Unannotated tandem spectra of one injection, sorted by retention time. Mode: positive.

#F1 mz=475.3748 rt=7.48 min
strong (>30%): 223.1306
medium (5-30%): 54.0242 91.0564 105.0683 125.0977 141.0544 149.0917 167.1045 177.1637 179.0638 181.0651 189.1651 198.9822 231.1461 233.1253 235.1510 275.2614 287.1116 290.1793 306.2942 317.2204 329.1457 378.3585 395.2884 402.2535 440.3457 473.3069 473.8196

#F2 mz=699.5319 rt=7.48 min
strong (>30%): 401.2319 402.2423 697.4810
medium (5-30%): 125.0955 159.1428 171.1011 175.1762 205.1585 226.9502 227.1272 231.2035 265.1421 293.2666 313.2668 337.1013 362.9309 365.2340 419.2426 445.2427 446.2377 447.2698 560.5496 626.4033 629.4084 637.4526 637.4887 695.4757 696.4783

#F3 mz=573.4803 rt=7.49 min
strong (>30%): 96.0823 137.0726 143.0975 151.0698 157.1073 187.1493 201.1253 209.1222 249.1109 275.1639 301.1396 315.1153 353.3347 359.2126 365.3141 369.0212 382.3257 389.2585 477.5281 507.3643 518.6920 526.4105 536.8044 566.9612 570.0764 571.3521 571.3901 571.4252

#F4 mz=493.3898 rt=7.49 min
strong (>30%): 181.0826 453.3319 454.3301
medium (5-30%): 119.0929 128.0733 137.0982 154.0515 160.0673 162.0509 173.0193 173.1371 173.9701 183.1125 205.1954 209.1222 212.0657 282.9887 352.2143 355.2624 381.2704 393.2903 402.9316 406.3397 427.1712 453.4357 454.3975 490.3196 491.3441

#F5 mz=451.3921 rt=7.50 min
strong (>30%): 81.9795 106.0776 131.0876 143.0784 145.0988 159.1127 161.1257 169.1051 170.1074 175.1472 179.0927 185.1304 187.1474 198.9905 199.1420 201.1579 203.1836 213.1686 221.1437 241.1853 243.2081 252.1362 265.2420 277.1980 315.1941 355.3299 448.2971 449.3098

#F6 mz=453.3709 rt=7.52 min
strong (>30%): 133.0011 134.1042 145.1004 147.1248 155.0925 157.0152 173.0953 177.1664 200.1255 203.1866 204.2112 205.1585 215.1786 223.0316 225.0914 230.9799 231.2157 233.1762 305.2581 347.1462 384.3661 411.2290 421.9275 424.4064 440.8635 448.1753 451.2758 451.3329

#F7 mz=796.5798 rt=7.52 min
strong (>30%): 221.1557 442.2842 792.5345 793.5270 794.4289 794.5112 794.5556
medium (5-30%): 153.0906 177.1346 184.0828 191.1395 229.1491 241.1072 246.1571 250.1416 253.8729 275.2021 279.1882 325.2057 326.0721 388.2589 403.2513 437.3383 475.3365 478.2240 520.1698 666.5954 795.0582

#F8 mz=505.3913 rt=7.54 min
strong (>30%): 57.9203 93.0695 99.0444 119.0932 140.9814 144.0771 159.1205 165.0443 171.0609 197.1211 211.0942 221.2417 223.1287 229.1553 249.1143 250.1073 271.2842 281.1724 372.2569 389.2513 398.4265 420.4016 427.3271 467.3459 503.3280 503.3829
medium (5-30%): 209.0478 283.2670

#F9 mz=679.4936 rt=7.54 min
strong (>30%): 125.0924 197.0790 211.0953 213.1202 423.1946 491.3361 505.3522 506.3502 677.4483
medium (5-30%): 135.0779 171.0973 210.1130 367.2085 367.2401 395.2337 402.2341 424.2043 483.3667 485.3829 492.3492 505.2622 524.8523 617.4543 651.4449 661.4597 663.4743 675.6629 676.4761

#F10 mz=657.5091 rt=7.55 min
strong (>30%): 111.0809 132.9990 139.0716 157.0865 213.1125 227.1274 227.1740 305.1565 306.1539 313.2731 359.2227 361.2410 383.2111 401.2189 401.2576 469.3487 483.3692 654.4321 654.4854
medium (5-30%): 111.0125 184.8913 239.2432 292.9879 393.2082 401.2895 459.2606 475.0987 485.3050

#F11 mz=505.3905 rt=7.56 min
strong (>30%): 52.9251 60.0416 63.0887 95.0870 149.1313 181.0922 195.0553 216.9707 217.1670 223.0674 223.1339 225.2229 232.1482 239.2276 246.0076 249.1082 303.1878 306.1416 313.2806 342.3688 357.2824 379.2996 412.2099 445.2799 457.2769 480.4667 487.3345 503.3401

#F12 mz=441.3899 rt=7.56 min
strong (>30%): 115.0547 121.0980 142.0720 145.1005 149.1308 165.1338 166.0781 173.1243 175.1422 185.9519 217.0937 230.0412 251.8431 274.9221 290.2678 325.2148 326.2017 328.9225 333.1956 356.2908 374.3123 390.1503 399.3873 422.3038 438.3093 438.3457 439.3220 439.3597

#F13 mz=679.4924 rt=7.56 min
strong (>30%): 197.0819 209.0824 213.1142 423.1986 677.4636
medium (5-30%): 97.1007 120.0913 153.0917 213.1634 235.1061 244.1025 304.9354 313.2902 331.1826 365.1434 367.1970 381.3588 383.2152 405.2989 409.2357 421.2232 469.3600 495.3568 505.3439 660.4727 661.4683 666.4883 676.4522

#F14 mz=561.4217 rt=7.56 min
strong (>30%): 249.1092 250.1121 305.1367 559.3989
medium (5-30%): 103.0743 120.9843 132.9807 135.1149 161.0957 187.1442 208.1059 214.1358 242.0161 251.1210 251.2124 261.1529 305.1890 312.2923 315.2900 361.7050 374.3431 396.3018 399.3837 433.3307 475.3458 504.3463 525.4083 558.3338

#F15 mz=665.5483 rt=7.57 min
strong (>30%): 209.0780 225.0737 268.1685 353.2294 354.2324 379.2376 409.2580 505.3918 647.4409 662.3706 662.4221 662.4619 663.3627 663.4674
medium (5-30%): 123.1174 136.9914 253.0343 289.1296 291.1527 319.2340 320.1887 334.1728 337.1018 365.2346 393.3344 425.3332 519.3362 629.1745

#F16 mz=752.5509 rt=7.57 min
strong (>30%): 323.1167 353.3058 437.3637 453.3307 749.5064 749.5655 750.0132 750.5063
medium (5-30%): 109.1037 157.0927 184.0720 259.1441 267.1526 353.4102 380.1714 408.3271 461.2737 505.3491 506.3459 554.3015 591.5273 623.8984 685.5353 715.9543 748.4977 748.5476 750.7506 750.9904

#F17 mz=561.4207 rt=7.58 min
strong (>30%): 249.1104 305.1339
medium (5-30%): 101.0652 105.0683 109.0848 157.0302 175.1052 209.1133 233.1187 235.1267 250.1088 263.1567 276.2488 288.9375 299.1292 303.1182 306.1387 312.3025 314.2806 337.0977 349.2711 445.2820 485.3824 494.3513 524.8707 543.3967 558.4097 559.3976

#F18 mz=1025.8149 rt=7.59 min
strong (>30%): 158.8345 184.0664 203.1129 205.1785 243.9469 261.1066 302.1841 308.1521 329.1891 330.9557 385.2008 503.3519 505.3485 531.3682 539.4013 547.3535 547.4040 549.3446 551.3785 561.3831 562.3777 589.4005 659.4454 762.4825 1020.7106 1021.6486 1021.7109 1023.6411

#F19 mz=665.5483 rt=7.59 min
strong (>30%): 313.2710 353.2288 357.4286 409.2605 523.3634 662.3580 662.4590 663.3577 663.4520
medium (5-30%): 117.0726 163.1115 164.0544 253.0783 257.0512 290.9556 314.2854 319.1821 323.1878 329.2324 353.1070 410.2549 537.3717 547.3705 548.3596 607.4180 618.4656 661.4915 662.9365

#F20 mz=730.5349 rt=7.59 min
strong (>30%): 665.4926 727.4897 728.4947 728.9882
medium (5-30%): 144.0793 153.1275 161.1334 227.1343 291.1354 299.2874 335.7373 375.2108 417.2228 456.2691 493.3577 497.3410 505.3492 521.3723 630.4832 647.4591 661.3407 666.4918 700.6641 724.5029 726.4658 727.5481 727.5844 728.5744

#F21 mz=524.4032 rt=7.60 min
strong (>30%): 142.9407 485.3573 521.3721 522.3857 522.3966
medium (5-30%): 109.1014 165.1029 173.0796 178.8457 221.0846 224.0691 269.7205 272.8878 381.2922 434.4857 467.3280 468.2785 487.5576 509.3852 515.4545 516.4753 521.7854

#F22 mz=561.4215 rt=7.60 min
strong (>30%): 233.1143 249.1107 263.1630 305.1374 558.3962 559.3746 559.4090
medium (5-30%): 143.0904 147.1314 184.1122 199.9398 201.0915 213.0399 234.1172 250.1156 267.1511 269.1362 270.2400 304.1992 306.1392 313.2766 317.1814 319.2424 347.1460 349.2723 443.6778 505.3240 513.0510

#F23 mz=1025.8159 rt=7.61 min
strong (>30%): 97.0280 109.0640 111.0437 127.1501 168.1162 206.8481 221.1467 249.1121 261.1194 343.8306 346.1908 379.1647 505.3510 506.3480 531.3780 542.3477 547.3984 549.4189 561.3749 562.3848 601.4193 615.4163 621.4324 711.4536 729.4628 907.6258 1022.6491 1023.7086

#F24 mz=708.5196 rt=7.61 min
strong (>30%): 705.3812 705.4612 706.3859
medium (5-30%): 177.1636 305.1382 346.1649 365.1337 387.2759 449.3183 505.3417 506.3482 704.4473 704.5029 706.4525 706.9803
weak (<5%): 123.0864 255.1545 367.1786 399.2466 423.3228 449.2148 503.3055 522.3216 626.2042 659.2836 674.4890 705.6099 706.1594

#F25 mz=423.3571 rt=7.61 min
strong (>30%): 109.0996 115.0481 132.0556 141.0662 161.1283 162.1294 164.1155 177.1663 190.9993 193.0853 205.1983 235.2059 253.1857 257.2329 263.2412 285.2076 289.1639 293.2223 307.1056 366.7672 393.7756 396.6813 405.2943 406.2757 421.1964 421.3148 421.3842 421.7802

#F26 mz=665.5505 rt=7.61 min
strong (>30%): 353.2314 409.2580 662.3582 662.4351 663.3621 663.4612
medium (5-30%): 67.8866 82.0930 123.0783 153.0954 166.0701 167.1019 184.0798 193.0218 241.7868 249.2272 267.1638 269.1590 313.2726 314.2805 315.1519 335.1825 367.1900 407.2344 410.2599 430.2434 547.3553 661.4708

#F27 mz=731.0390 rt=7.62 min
strong (>30%): 728.4962 728.9966 729.4951
medium (5-30%): 148.9849 161.1459 227.1294 233.0759 282.1565 319.1571 361.2253 378.2347 387.2856 401.3526 433.2390 453.2450 453.2919 471.2525 484.3604 492.4620 539.3832 647.4708 664.4389 665.4926 666.5028 671.4623 693.4449 727.4850 727.5523

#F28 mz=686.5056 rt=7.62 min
strong (>30%): 209.0798 333.1695 401.2262 533.3746 603.4368 604.4528 683.4403 683.4800 684.4492 684.4919
medium (5-30%): 109.0661 145.1051 146.0889 183.0964 198.9934 224.1584 265.0964 331.1877 349.1942 385.2354 454.5078 487.3474 619.4647 676.8305 682.1682 682.4882 682.7723 684.7214

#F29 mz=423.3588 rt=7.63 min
strong (>30%): 94.0696 119.1082 132.0853 135.0754 135.1124 154.0763 157.1049 165.0518 188.1600 194.0537 199.0046 201.0069 203.1837 208.2461 213.1618 255.2128 261.9426 263.2864 284.1474 289.2654 295.2280 311.8457 321.2067 379.2834 384.2373 390.2911 420.0545 421.3227

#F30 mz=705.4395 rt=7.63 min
strong (>30%): 585.4328 586.4333 703.4903
medium (5-30%): 107.0920 125.0977 142.9385 143.1427 147.0060 157.0874 177.0975 193.1241 200.9477 273.0947 291.1811 309.1223 335.2527 365.1341 377.2207 395.1935 395.2528 401.2307 402.2387 425.2095 509.3327 563.5999 604.5150 701.4928 702.4860

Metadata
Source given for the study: LapTop
Instrument: maXis
Study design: 47 runs from 96-well plate positions, measured on a maXis instrument.
Data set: LapTop v2
